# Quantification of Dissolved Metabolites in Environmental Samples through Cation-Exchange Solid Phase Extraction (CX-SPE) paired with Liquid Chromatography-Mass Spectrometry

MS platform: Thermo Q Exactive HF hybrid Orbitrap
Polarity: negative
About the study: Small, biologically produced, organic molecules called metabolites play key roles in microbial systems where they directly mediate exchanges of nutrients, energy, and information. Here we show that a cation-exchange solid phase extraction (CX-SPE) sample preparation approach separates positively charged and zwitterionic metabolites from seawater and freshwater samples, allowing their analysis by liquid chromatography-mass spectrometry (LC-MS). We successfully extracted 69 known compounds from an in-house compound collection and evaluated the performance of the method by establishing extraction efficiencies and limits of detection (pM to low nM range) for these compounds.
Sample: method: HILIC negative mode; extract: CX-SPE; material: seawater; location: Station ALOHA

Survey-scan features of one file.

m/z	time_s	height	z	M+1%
111.055	1232	3.1e5	-	-
96.976	1232	3.0e5	-	-
138.066	1232	3.0e5	-	-
202.073	1232	2.2e5	-	-
172.062	1232	2.1e5	-	-
146.072	1232	1.9e5	-	-
190.073	1232	1.9e5	-	-
201.078	1232	1.8e5	-	-
216.089	1232	1.7e5	-	-
198.078	1232	1.7e5	-	-
110.043	1232	1.6e5	-	-
135.056	1232	1.6e5	-	-
108.056	1232	1.4e5	-	-
174.067	1232	1.4e5	-	-
228.089	1232	1.3e5	-	-
188.057	1232	1.2e5	-	-
191.094	1232	1.2e5	-	-
165.078	1232	1.2e5	-	-
174.078	1232	1.0e5	-	-
161.083	1232	1.0e5	-	-
169.051	1232	9.4e4	-	-
196.063	1232	9.4e4	-	-
121.059	1232	8.9e4	-	-
207.088	1232	8.9e4	-	-
232.084	1232	8.7e4	-	-
199.062	1232	8.5e4	-	-
162.078	1232	8.1e4	-	-
243.100	1232	7.2e4	-	-
158.072	1232	6.9e4	-	-
226.074	1232	6.7e4	-	-
137.054	1232	6.5e4	-	-
244.084	1232	5.5e4	-	-
78.958	1232	5.3e4	-	-
192.089	1232	5.0e4	-	-
84.044	1232	4.9e4	-	-
176.065	1232	4.2e4	-	-
185.046	1233	6.9e4	-	-
228.070	1233	6.8e4	-	-
144.020	1234	5.5e4	-	-
126.019	1234	5.0e4	-	-
96.008	1235	1.9e5	-	-
140.046	1235	1.5e5	-	-
147.030	1235	1.2e5	-	-
237.090	1235	6.3e4	-	-
151.070	1235	4.7e4	-	-
188.083	1235	4.5e4	-	-
101.060	1237	3.0e5	-	-
61.027	1237	6.3e4	-	-
129.091	1238	1.0e5	-	-
212.131	1238	7.7e4	-	-
217.084	1238	5.3e4	-	-
160.062	1239	1.1e5	-	-
185.083	1239	1.1e5	-	-
211.278	1239	4.6e4	-	-
110.071	1239	4.5e4	-	-
231.089	1239	4.3e4	-	-
92.049	1240	1.5e5	-	-
197.083	1240	5.0e4	-	-
117.045	1241	8.1e4	-	-
123.067	1242	4.6e4	-	-
158.016	1242	4.4e4	-	-
61.003	1243	1.2e5	-	-
112.985	1244	1.2e5	-	-
61.998	1244	7.2e4	-	-
440.861	1245	8.9e4	-	-
227.111	1245	4.6e4	-	-
212.017	1246	7.6e4	-	-
61.027	1246	6.9e4	-	-
119.048	1249	4.6e4	-	-
188.046	1249	4.4e4	-	-
188.939	1250	3.2e5	-	-
149.054	1250	7.5e4	-	-
212.134	1250	4.2e4	-	-
204.089	1251	8.2e4	-	-
84.990	1251	6.5e4	-	-
211.074	1251	6.2e4	-	-
174.042	1251	4.7e4	-	-
124.014	1251	4.5e4	-	-
108.032	1251	4.4e4	-	-
96.976	1251	3.1e5	-	-
187.062	1251	2.9e5	-	-
268.925	1251	1.5e5	-	-
61.115	1251	1.3e5	-	-
61.003	1251	1.2e5	-	-
158.047	1251	1.0e5	-	-
155.036	1251	7.8e4	-	-
199.074	1251	5.7e4	-	-
61.036	1251	5.7e4	-	-
224.094	1251	4.7e4	-	-
137.071	1252	4.5e4	-	-
134.864	1253	4.9e4	-	-
112.014	1253	4.3e4	-	-
131.061	1253	4.3e4	-	-
173.083	1254	1.6e5	-	-
133.059	1254	1.0e5	-	-
96.984	1254	9.4e4	-	-
95.060	1254	7.5e4	-	-
220.084	1254	6.3e4	-	-
66.017	1254	5.9e4	-	-
135.038	1254	5.5e4	-	-
215.094	1254	5.3e4	-	-
139.014	1254	4.5e4	-	-
85.003	1254	4.4e4	-	-
215.057	1254	4.3e4	-	-
189.078	1255	3.3e5	1	10
177.078	1255	2.7e5	-	-
144.056	1255	2.4e5	-	-
173.046	1255	2.3e5	-	-
96.056	1255	1.7e5	-	-
134.071	1255	1.2e5	-	-
119.061	1255	1.2e5	-	-
156.056	1255	1.0e5	-	-
131.043	1255	6.7e4	-	-
122.071	1255	6.1e4	-	-
127.014	1255	5.7e4	-	-
506.833	1255	5.4e4	-	-
187.073	1255	4.3e4	-	-
61.115	1256	1.2e5	-	-
416.843	1256	5.1e4	-	-
125.071	1256	4.7e4	-	-
286.891	1256	4.3e4	-	-
92.013	1256	4.3e4	-	-
242.176	1257	4.3e4	-	-
114.935	1258	6.9e4	-	-
90.970	1259	1.7e5	-	-
117.020	1260	1.3e5	-	-
142.040	1260	1.2e5	-	-
203.094	1260	1.2e5	-	-
176.082	1260	9.9e4	-	-
200.058	1260	9.3e4	-	-
219.089	1260	8.6e4	-	-
172.051	1260	8.6e4	-	-
370.864	1260	7.6e4	-	-
170.047	1260	6.2e4	-	-
242.105	1260	5.9e4	-	-
99.008	1260	4.9e4	-	-
192.089	1260	4.2e4	-	-
334.897	1261	2.7e5	-	-
146.965	1261	8.3e4	-	-
212.019	1263	6.5e4	-	-
223.074	1265	4.4e4	-	-
212.133	1267	5.4e4	-	-
246.898	1268	5.0e4	-	-
222.915	1268	4.6e4	-	-
168.077	1270	7.0e4	-	-
178.073	1271	4.5e4	-	-
160.051	1272	2.7e5	-	-
94.992	1272	1.8e5	-	-
61.115	1272	1.6e5	-	-
108.039	1272	1.2e5	-	-
164.082	1272	1.1e5	-	-
174.954	1272	9.3e4	-	-
230.105	1272	8.9e4	-	-
115.029	1272	8.8e4	-	-
99.055	1272	8.6e4	-	-
143.035	1272	6.9e4	-	-
160.070	1272	6.2e4	-	-
211.278	1272	5.3e4	-	-
212.877	1272	5.1e4	-	-
151.070	1272	4.9e4	-	-
109.941	1274	9.3e4	-	-
61.002	1275	1.4e5	-	-
212.019	1275	5.3e4	-	-
96.984	1276	8.9e4	-	-
139.006	1276	8.9e4	-	-
436.835	1276	8.2e4	-	-
114.935	1277	1.0e5	-	-
137.940	1278	2.7e5	-	-
117.020	1278	1.2e5	-	-
139.937	1279	4.5e4	-	-
143.071	1280	6.4e4	-	-
156.943	1281	5.3e4	-	-
227.106	1281	4.8e4	-	-
205.073	1282	1.3e5	-	-
176.057	1282	8.8e4	-	-
147.056	1282	8.5e4	-	-
148.062	1282	5.3e4	-	-
158.055	1282	4.7e4	-	-
259.096	1282	4.5e4	-	-
124.039	1282	4.4e4	-	-
135.067	1283	9.1e4	-	-
241.085	1283	6.3e4	-	-
246.100	1283	6.1e4	-	-
188.094	1283	5.5e4	-	-
164.057	1283	5.4e4	-	-
61.010	1283	4.8e4	-	-
400.869	1285	2.0e5	-	-
114.935	1285	1.0e5	-	-
61.115	1285	8.6e4	-	-
132.867	1285	6.9e4	-	-
61.002	1288	1.5e5	-	-
96.987	1288	5.0e4	-	-
212.016	1289	4.9e4	-	-
294.904	1290	3.3e5	-	-
61.027	1290	6.9e4	-	-
350.870	1290	6.3e4	-	-
212.131	1290	5.8e4	-	-
227.111	1290	4.5e4	-	-
123.067	1291	4.4e4	-	-
